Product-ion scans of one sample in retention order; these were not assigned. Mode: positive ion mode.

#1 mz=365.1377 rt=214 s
peak_mz = 109.1034 110.0670 126.0946 134.0571 159.1188 180.0411 197.0388 201.1142 219.0960 224.1066 233.1942 243.0929 249.1030 265.1479 283.0819 294.1498 305.1382 319.2130 326.2363 363.1760 363.2069 363.2527 365.1339
Intensity = 5 6 5 8 5 6 5 7 5 5 6 4 5 7 5 5 5 5 4 12 7 5 100

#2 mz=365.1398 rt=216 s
peak_mz = 107.0468 107.0818 117.0384 145.0465 173.9392 176.1144 183.1030 213.1307 224.0915 235.0877 236.0964 243.1005 261.1422 263.0960 269.1805 275.1928 307.1681 323.0855 341.2338 363.1764 363.2120
Intensity = 74 68 61 65 61 61 65 61 61 55 68 71 71 71 65 65 61 65 81 84 100

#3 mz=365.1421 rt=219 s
peak_mz = 109.0577 123.0435 125.0942 135.0788 141.0920 163.0704 163.1085 165.0861 180.0198 191.0596 191.0843 193.1152 201.1429 203.1215 220.1391 225.1167 235.0878 240.1309 294.2061 309.1312 342.2411 347.3208 349.2069 358.1566 363.1758 363.2037
Intensity = 55 47 60 52 50 62 57 42 60 47 57 52 47 47 50 52 52 57 32 50 47 65 42 47 100 57

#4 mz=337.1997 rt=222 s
peak_mz = 152.0638 176.1463 207.0907 213.0845 220.1066 223.0721 228.9963 254.0618 276.1372 305.1626 315.2047 331.2128 335.1839 337.1992
Intensity = 15 17 15 14 22 20 14 15 20 18 17 15 47 100

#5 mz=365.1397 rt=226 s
peak_mz = 116.0319 125.0586 154.0043 164.0798 208.0788 216.9178 231.1735 275.8497 297.1409 322.1498 331.2126 336.1065 345.2526 363.2110
Intensity = 45 35 38 45 40 40 35 51 35 42 42 40 40 100

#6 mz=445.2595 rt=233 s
peak_mz = 105.0649 125.0985 165.1255 185.1290 195.0677 197.0137 209.1038 217.0831 219.1724 223.0214 251.1166 251.1596 252.1652 253.1233 260.0509 291.1907 298.0668 309.1981 333.2490 346.6946 348.2437 357.1674 379.0875 392.2425 394.2122 397.0595 410.2930 443.2583
Intensity = 6 7 7 8 10 6 6 7 7 6 6 100 8 6 8 10 8 7 7 8 6 7 6 6 7 7 7 6

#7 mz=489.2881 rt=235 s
peak_mz = 106.0740 116.9599 133.0851 165.0975 212.0986 245.1348 247.1283 250.1693 251.1608 252.1620 261.1078 262.1107 263.1218 263.1576 289.1348 318.1090 355.0627 363.0720 439.2339 442.2516 448.2507 473.2377 475.2684 487.3697 489.2953
Intensity = 8 5 7 8 6 6 6 8 17 14 100 19 6 6 6 7 7 6 6 6 6 7 5 5 5

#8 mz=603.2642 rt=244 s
peak_mz = 120.0909 141.9648 144.1120 175.0924 231.0407 261.1083 262.1084 265.2420 291.1637 292.9067 306.1776 309.1803 336.0463 339.2905 365.1352 365.2179 366.1360 367.1395 369.1590 375.2423 391.0847 504.5531 526.1667 552.2537 568.9929 599.5693
Intensity = 7 7 9 9 10 21 7 7 7 7 9 7 7 8 100 6 27 14 7 7 7 7 10 7 7 7

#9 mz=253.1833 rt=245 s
peak_mz = 105.0342 108.9955 117.0902 123.0417 134.1032 142.9995 163.0739 183.1033 200.0869 201.0414 217.1918 221.1580 239.1290 251.1611
Intensity = 14 6 10 6 7 7 100 6 5 5 5 7 6 7

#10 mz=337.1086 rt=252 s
peak_mz = 99.0443 110.0671 116.0709 131.0859 141.0685 151.0946 160.9928 167.0629 179.0662 195.0180 203.9555 210.9943 229.1860 235.1689 294.2455 295.0816 323.2444 335.1811 335.2153
Intensity = 51 51 56 100 56 49 56 59 54 54 51 59 49 54 49 49 46 92 79

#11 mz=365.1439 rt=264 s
peak_mz = 105.0282 142.9994 152.9599 155.0472 172.0773 184.1025 186.0065 187.1471 202.1591 227.2155 243.1009 245.1259 290.1025 291.9612 295.1632 299.1456 308.1390 313.2027 330.2074 331.1076 345.1883 348.2557 360.2326 363.2061 363.2643
Intensity = 45 39 34 36 41 36 39 39 36 43 34 46 45 48 38 36 39 36 34 34 64 27 39 100 29

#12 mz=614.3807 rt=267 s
peak_mz = 97.0989 109.0597 121.0961 124.0844 127.0317 145.0473 150.1355 163.0602 164.0622 165.0673 177.1116 222.8018 237.2214 249.1389 255.2303 256.2330 257.2402 273.2425 274.2433 299.1889 324.1837 325.1122 359.2446 399.2733 435.2945 541.4020 611.3299 612.3602
Intensity = 4 4 7 4 5 4 4 32 6 4 5 4 5 4 100 18 5 18 9 4 4 10 5 4 6 4 5 7

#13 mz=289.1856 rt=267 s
peak_mz = 93.0744 106.0843 107.0864 109.1038 111.0830 121.1020 122.1027 123.1162 131.0789 134.1054 147.1142 159.1212 159.9675 163.1414 188.1467 189.1628 190.1676 207.1724 226.2160 227.2335 235.1982 247.0877 253.1607 271.1700 272.1756 273.1745 287.2381 287.2679
Intensity = 17 7 8 10 9 14 9 7 7 7 11 8 8 7 7 41 26 14 26 7 9 8 24 100 19 12 9 10

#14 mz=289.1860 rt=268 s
peak_mz = 91.0540 95.0827 97.0598 105.0703 109.0993 119.0863 121.1050 123.1152 133.0979 147.1179 151.1085 173.0950 180.0250 189.1615 190.1208 190.1662 191.1667 205.1211 207.1711 226.2145 247.1190 253.1602 254.1614 270.2615 271.1705 272.1766 287.1581 287.2707
Intensity = 5 5 5 8 14 6 8 6 5 5 6 5 5 39 7 5 5 5 7 8 5 8 8 5 100 12 7 6

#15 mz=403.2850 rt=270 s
peak_mz = 110.0713 119.0473 126.0903 160.9121 163.0680 174.0628 178.0806 226.2152 227.2161 270.2411 283.1157 285.2237 290.1267 341.6753 349.2469 350.0536 351.7220 401.2266
Intensity = 7 10 6 7 7 6 7 100 17 21 6 6 6 9 7 8 6 6

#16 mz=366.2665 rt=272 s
peak_mz = 102.0585 113.0806 120.0735 132.0802 155.1043 158.0759 167.0704 194.1638 201.1599 209.0849 210.1129 229.1962 243.0946 247.2128 264.1196 267.2729 289.1791 293.1824 296.0694 298.2023 323.1396 323.2647 329.0779 329.2547 348.2521 349.2498 350.2654
Intensity = 15 19 16 16 15 14 12 22 16 19 29 16 26 17 19 15 18 17 15 21 15 21 15 17 100 38 14

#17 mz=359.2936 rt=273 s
peak_mz = 105.0317 106.0323 107.0875 125.0985 137.0918 149.1383 161.0565 163.0739 164.0756 165.0259 182.0902 212.0089 219.1005 220.1021 221.1133 226.2154 227.2176 243.1036 247.1282 273.0138 274.2076 289.9772 303.1512 304.1143 306.1946 317.1133 357.2576 357.3365
Intensity = 29 7 8 7 7 8 8 100 21 9 9 7 12 9 10 71 21 7 7 9 8 7 7 7 7 9 9 11

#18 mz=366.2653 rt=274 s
peak_mz = 97.0656 115.0509 123.0390 149.0970 168.0740 173.0933 184.1106 195.0844 196.0519 203.9524 243.1013 245.0697 297.1784 298.1595 308.1564 317.0850 348.2455 364.2496
Intensity = 50 47 57 70 47 50 47 57 47 55 45 50 50 53 53 53 40 100

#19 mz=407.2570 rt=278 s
peak_mz = 107.0798 109.0681 115.0425 119.0474 121.0360 121.0908 125.0831 139.0505 160.0531 171.1060 185.1214 187.0249 195.1262 212.0960 225.1854 226.1112 289.1389 306.9922 338.9170 349.1500 355.2354 370.2025 372.1829 389.2367 404.2070 405.2275 405.2671 407.2542
Intensity = 10 7 10 8 13 7 7 14 8 9 7 7 8 8 7 9 9 7 9 7 7 7 7 9 7 7 13 100

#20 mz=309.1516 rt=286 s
peak_mz = 107.0489 115.0523 119.0473 128.0612 133.0630 135.0807 137.0590 143.0841 147.0437 147.0799 149.0576 153.0618 161.0590 162.0636 185.0981 195.0773 205.0650 215.1068 223.0722 229.0874 235.0712 249.1230 255.0982 267.0994 268.0990 277.1209 278.1264 281.1505
Intensity = 25 32 50 26 44 20 100 22 54 36 23 20 76 65 41 24 34 29 21 48 52 44 34 45 38 83 30 21

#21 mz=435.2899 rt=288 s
peak_mz = 91.0506 95.0568 111.0727 121.0371 128.0332 139.0489 139.1482 140.0526 141.1084 145.0994 150.1016 217.0824 226.0635 233.1519 249.1110 282.1429 301.1335 305.1684 313.2137 319.1932 320.1908 326.1488 361.1582 372.0067 384.6867 388.2317 425.2433 433.1708
Intensity = 31 29 27 100 30 94 27 29 30 34 30 81 29 36 27 30 29 46 29 40 29 30 29 30 33 29 34 31

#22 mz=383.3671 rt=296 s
peak_mz = 119.0799 133.1013 178.0539 189.1627 211.0203 245.0639 287.1979 297.2200 307.1978 315.1483 319.1605 319.2429 323.3290 331.2273 333.0426 338.3015 341.2379 345.2454 350.2022 350.2505 359.2299 360.2594 363.1785 365.2663 381.1310 381.2511 381.3260 383.3619
Intensity = 7 6 6 5 5 7 6 5 6 5 4 7 7 7 6 18 4 8 5 5 5 8 5 4 5 18 5 100

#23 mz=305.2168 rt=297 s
peak_mz = 105.0691 111.1187 113.0594 123.0767 123.1142 133.1013 139.1013 159.1164 161.1240 163.1441 169.0940 170.9683 177.1584 205.1953 207.0049 210.0856 217.1904 239.1062 240.0971 256.1546 259.2076 284.8846 287.2032 288.2085 288.2468 289.1974 303.1310 303.1970
Intensity = 6 6 10 6 6 7 7 6 6 7 6 7 7 6 6 6 7 6 6 6 15 8 100 29 9 14 6 18

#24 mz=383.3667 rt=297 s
peak_mz = 109.0993 135.0512 149.0997 173.1145 223.0633 232.0331 291.1936 309.2747 326.0446 329.2439 330.2006 338.2998 339.3087 346.2776 348.2368 363.2061 365.3566 381.2650 383.3611
Intensity = 4 5 5 4 6 5 3 4 5 5 5 7 9 3 5 4 4 4 100

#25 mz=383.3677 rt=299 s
peak_mz = 96.9365 99.0799 113.0997 118.0647 135.0859 139.0591 155.1105 156.0343 157.0517 158.0899 178.9997 238.0406 247.0943 291.2046 295.1876 330.1935 338.3086 339.2321 340.2985 340.3279 341.1205 358.1908 364.1000 365.2314 365.3514 375.2271 381.2719 383.3630
Intensity = 6 5 5 6 5 5 6 5 5 5 5 5 5 5 5 5 17 5 5 5 5 5 5 5 5 5 8 100

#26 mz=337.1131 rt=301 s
peak_mz = 153.0904 169.0448 177.0949 179.9825 187.1446 193.1650 254.1063 261.1008 288.1657 317.2412 318.1874 335.1371 335.1793 335.2167
Intensity = 21 29 29 26 21 21 30 23 22 23 25 18 24 100

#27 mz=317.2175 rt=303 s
peak_mz = 105.0348 105.0977 106.0496 115.0524 115.0829 116.0687 121.1037 124.1222 129.0137 135.0350 135.1171 137.1014 149.0572 150.0593 197.0920 217.1935 221.1138 226.2191 227.0570 229.1228 238.0867 254.2460 265.2162 281.1910 297.2544 299.1599 299.2018 300.2063
Intensity = 16 8 8 9 16 9 9 8 9 9 12 9 34 17 9 12 10 24 9 15 10 9 9 16 11 13 100 35

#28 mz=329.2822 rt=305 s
peak_mz = 105.0329 107.0469 115.0745 119.0811 131.0813 141.0684 149.0578 155.1092 157.0715 161.1264 173.1275 206.2018 239.1122 246.0077 254.1791 254.2462 255.2476 267.2662 270.2681 277.2080 283.2687 286.2821 287.9834 293.2146 308.2091 312.2500 313.2516 329.2791
Intensity = 5 4 4 4 4 4 15 4 4 4 4 4 4 4 4 100 26 7 4 8 4 8 4 4 4 24 6 43

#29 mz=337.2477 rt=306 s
peak_mz = 99.0561 107.0510 135.0788 151.1458 187.1119 195.0929 213.0264 238.0589 252.1513 311.1339 319.2876 322.9358 335.1736 335.2153
Intensity = 27 27 27 33 44 29 27 31 33 30 27 30 24 100

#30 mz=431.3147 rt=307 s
peak_mz = 94.0726 114.0870 117.0621 119.0859 130.0771 149.0195 180.1398 191.1008 201.1626 207.1164 229.2099 233.1153 249.1489 254.2471 255.2523 263.2446 277.2152 284.1667 298.2754 325.2336 327.2550 342.9882 415.2047 416.2164 429.1797 429.2666 429.3156 431.3130
Intensity = 7 6 7 7 6 6 7 6 6 7 7 7 6 100 12 7 6 6 11 7 8 6 6 10 6 8 7 22

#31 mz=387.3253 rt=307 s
peak_mz = 118.0516 134.0789 137.0663 145.0802 153.0879 175.0161 191.0925 203.0025 219.2138 254.2470 255.2541 275.1634 285.1831 289.1722 311.1689 313.1079 313.1642 331.1321 332.1367 340.1075 358.2018 368.3569 375.2306 384.3682 385.2206 385.2446 385.3750
Intensity = 8 6 8 11 8 7 7 7 7 100 18 6 7 6 6 7 7 12 5 9 6 6 8 15 11 12 19

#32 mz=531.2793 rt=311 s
peak_mz = 103.0547 104.0620 105.0695 115.0534 117.0675 119.0850 120.0867 121.0931 122.0686 133.0640 145.1023 173.0910 217.1227 235.1443 243.0997 261.1099 263.1250 264.1289 307.1142 308.1176 309.1209 367.1412 397.1995 398.2002 411.1801 437.1703 529.3480 531.2723
Intensity = 2 3 8 3 3 100 12 3 2 17 2 3 3 4 6 2 22 4 6 2 3 2 10 5 4 2 3 27

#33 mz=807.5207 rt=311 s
peak_mz = 95.0878 126.0518 135.1436 166.0391 198.0505 263.9550 268.2605 269.2647 290.2408 291.2410 335.3041 336.3053 371.3154 390.2992 390.8083 391.3024 393.3074 394.3128 395.3105 434.6939 438.1999 443.2521 444.1609 515.3418
Intensity = 2 3 2 3 3 2 15 3 9 5 14 6 3 5 4 5 100 34 7 3 2 2 3 3

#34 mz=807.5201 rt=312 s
peak_mz = 119.0849 126.0533 129.0475 135.0789 160.1337 227.0449 268.2652 290.2457 306.2646 335.3000 336.2067 352.2253 390.2910 390.7958 392.2389 393.2226 393.3066 394.3133 395.3088 409.2666 411.8979 415.2054 434.1842 437.1908 438.1927 459.7097 658.8241 805.5043
Intensity = 5 3 2 3 3 3 7 6 2 13 2 3 2 5 3 8 100 21 5 2 3 4 3 17 7 3 2 2

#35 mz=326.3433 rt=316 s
peak_mz = 97.1009 106.0536 107.0469 121.1039 127.1102 138.9840 145.1017 151.0651 152.0809 163.1542 170.1581 181.0857 187.1618 205.1212 207.2108 217.1901 229.1136 249.2520 250.2260 267.2613 285.2775 288.1487 296.6990 303.1653 303.2937 308.2952 309.2538 326.3392
Intensity = 6 5 7 8 5 5 7 5 5 5 5 5 6 5 6 5 5 8 5 9 22 5 6 6 10 7 7 100

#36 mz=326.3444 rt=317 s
peak_mz = 95.0851 109.1037 111.1125 123.0811 123.1186 125.0987 131.1087 153.1322 170.1997 175.1161 177.1611 179.1008 181.1527 185.0184 225.0244 235.2116 247.2411 262.1330 268.2694 285.2759 286.2772 286.3092 287.0531 290.2180 291.1864 304.2881 307.1525 311.2253
Intensity = 28 19 19 17 33 18 17 17 20 18 21 20 18 21 22 20 18 21 33 100 57 18 17 18 17 22 24 20

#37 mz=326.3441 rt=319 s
peak_mz = 98.9849 105.0698 123.1119 125.0964 142.9567 153.0486 183.0644 188.0050 193.1196 209.1845 267.2688 277.2120 279.1485 283.1121 285.2792 286.2806 293.2095 303.2865 307.2117 309.0928 309.2047 309.2641 324.3236
Intensity = 28 26 23 35 25 25 26 26 23 28 21 23 27 25 100 63 16 57 26 26 26 30 23

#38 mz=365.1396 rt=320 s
peak_mz = 105.0303 105.0691 107.0828 143.1089 145.1042 147.1132 151.0935 157.1014 172.0775 194.9791 195.0318 201.0894 203.1083 251.9210 275.1998 276.2066 285.1765 293.2130 303.1909 305.0688 309.2202 322.2289 332.1869 335.6528 347.2693 348.2447 351.4124 363.1764
Intensity = 55 45 43 45 45 55 52 45 60 45 48 55 38 45 45 45 55 45 81 48 38 50 50 45 100 79 57 36

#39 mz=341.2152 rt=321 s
peak_mz = 105.0330 124.0381 141.0875 163.0747 183.1196 217.1976 226.9463 227.1440 260.2504 263.0934 263.1547 265.2293 281.1588 289.1744 305.2359 339.1078 339.1773 339.2193
Intensity = 80 35 38 100 32 38 37 37 35 33 32 40 32 32 48 50 35 28

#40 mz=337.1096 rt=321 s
peak_mz = 109.1035 113.0574 119.0822 133.0968 139.1108 141.1135 187.1115 205.1870 219.1405 227.1410 231.0349 240.0942 272.8863 299.1462 303.1830 313.0415 319.2284 321.3203 335.2173
Intensity = 9 11 8 10 9 9 9 9 10 11 9 8 10 8 8 8 15 8 100

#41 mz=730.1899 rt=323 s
peak_mz = 101.9441 105.0324 106.0373 149.0570 160.9911 178.9988 193.0264 209.0120 213.0990 215.0214 248.1234 273.1390 312.0394 345.0570 405.0068 415.2795 416.0655 416.1573 417.0704 418.0746 433.0354 434.0733 435.0820 436.0813 491.5441 551.7397 571.6660 715.4147
Intensity = 8 16 8 40 14 18 8 9 9 12 8 10 9 15 8 8 64 10 20 9 8 100 14 10 10 9 8 9

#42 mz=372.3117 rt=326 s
peak_mz = 105.0324 105.0690 135.0419 135.1597 138.1018 143.8757 147.0794 149.0570 151.1067 152.0638 155.1067 159.1063 171.1112 179.1406 211.2166 221.1490 247.2222 254.2404 255.2071 255.2642 268.2603 308.1462 309.2011 313.2361 323.0680 370.2866 370.3508 372.3104
Intensity = 6 7 5 5 5 7 5 12 5 5 6 6 5 5 6 6 5 13 6 7 17 6 6 30 6 6 5 100

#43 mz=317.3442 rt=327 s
peak_mz = 97.0990 105.0326 105.0691 106.0330 117.0901 122.1028 124.1221 140.1561 141.9601 149.0587 149.0948 149.1288 150.0618 153.0545 159.9701 161.1441 163.1111 172.0097 175.1424 189.1643 221.2230 225.1704 235.2115 255.0420 261.1457 267.1395 275.1865 301.2161
Intensity = 5 23 5 5 5 5 5 5 5 100 5 5 26 7 5 6 5 5 5 7 5 5 6 5 5 6 5 8

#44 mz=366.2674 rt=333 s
peak_mz = 108.0798 111.1165 114.0550 115.0637 135.0787 146.0707 158.0796 167.0318 183.0950 200.9792 207.1305 216.1210 247.2377 264.2292 280.1841 293.2080 305.1796 313.2343 329.2468 331.1860 341.1225 347.2427 348.2492 349.1979 349.2534 359.1553 364.2511 366.2622
Intensity = 4 4 7 5 6 4 9 4 4 4 4 4 4 4 5 6 4 4 5 4 7 7 33 6 7 7 4 100

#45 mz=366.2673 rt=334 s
peak_mz = 95.0877 105.0690 112.0785 114.0529 125.1030 147.1143 154.1276 158.0796 165.1256 195.1178 198.1118 201.1653 212.1364 217.1462 230.2004 231.2007 287.2752 301.1089 305.1415 309.0961 322.2295 323.1207 323.1750 324.1300 341.1304 348.2532 349.2618 364.2678
Intensity = 33 26 32 32 28 29 29 50 26 29 25 34 34 26 26 28 29 29 28 26 34 64 26 29 29 100 71 28

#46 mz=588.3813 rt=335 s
peak_mz = 117.0686 123.0854 125.0585 125.0941 135.0788 149.0947 153.0868 159.1162 163.1440 199.1205 217.1140 227.1282 231.0980 243.1571 288.9558 289.1447 289.2093 293.2129 307.1475 332.2156 333.1621 433.2710 457.2361 535.3520 537.3416 553.3317 569.3228 588.3781
Intensity = 9 17 11 10 11 9 11 9 9 11 18 9 9 17 11 34 11 9 14 11 19 9 11 10 9 10 10 100

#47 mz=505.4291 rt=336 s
peak_mz = 91.0523 107.0849 113.0551 119.0840 122.1080 129.0655 133.1012 137.1300 143.0855 144.0856 149.1263 159.1213 173.1289 181.1178 189.1680 198.0027 205.1866 251.1672 266.2162 288.1689 343.2164 391.3536 403.3637 469.4203 485.8100 487.4162 503.2978 505.4230
Intensity = 8 9 5 8 5 5 5 6 6 5 7 6 5 5 5 5 5 5 5 5 6 5 5 6 5 11 11 100

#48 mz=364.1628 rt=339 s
peak_mz = 106.0372 111.0809 117.0664 137.1268 158.9633 164.0783 169.0938 180.1051 221.1933 223.1699 243.0993 260.2114 264.1226 279.1882 295.1872 330.2580 347.2021 347.2501 361.2268 362.2362 364.1587
Intensity = 17 12 11 11 11 11 11 11 11 12 8 16 10 12 11 10 10 10 22 10 100

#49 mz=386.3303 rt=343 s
peak_mz = 99.0403 112.1186 115.0866 116.0662 123.0789 138.0995 143.1042 154.0044 159.0766 186.1098 195.0723 219.0432 225.2182 229.1077 243.2651 254.2450 255.2355 262.1845 296.3021 309.1838 315.2970 316.1762 317.1633 325.2869 326.0051 348.2534 349.2318 369.2260
Intensity = 43 54 57 100 46 41 41 41 46 41 43 41 50 43 46 91 43 52 50 43 74 46 50 35 41 33 43 46

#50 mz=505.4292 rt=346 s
peak_mz = 105.0682 107.0861 119.0887 123.1319 134.1033 143.1043 151.1518 171.1088 183.1055 221.1197 222.0342 231.1779 235.2178 255.1311 263.1960 270.0941 270.1671 279.1786 279.2265 299.1736 309.1777 345.1976 379.2896 422.3497 469.3948 487.4131 503.2894 505.4251
Intensity = 13 8 13 9 8 8 9 13 8 9 8 8 8 9 8 8 9 8 10 8 14 10 9 9 11 10 10 100

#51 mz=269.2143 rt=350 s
peak_mz = 95.0838 97.1049 98.9836 109.0999 121.1014 123.1150 127.1096 134.1022 135.0789 141.1243 147.1129 151.1475 159.1115 179.1460 183.1374 184.1464 191.1787 215.1775 223.2041 224.2075 225.2080 225.2570 229.2142 231.2100 235.2045 251.1980 253.2176 267.1517
Intensity = 5 4 3 6 4 7 4 3 4 7 3 3 3 5 18 3 3 4 100 16 3 3 3 3 7 8 4 6

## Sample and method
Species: Homo sapiens
Acquired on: maXis
Material: skin swab
Project: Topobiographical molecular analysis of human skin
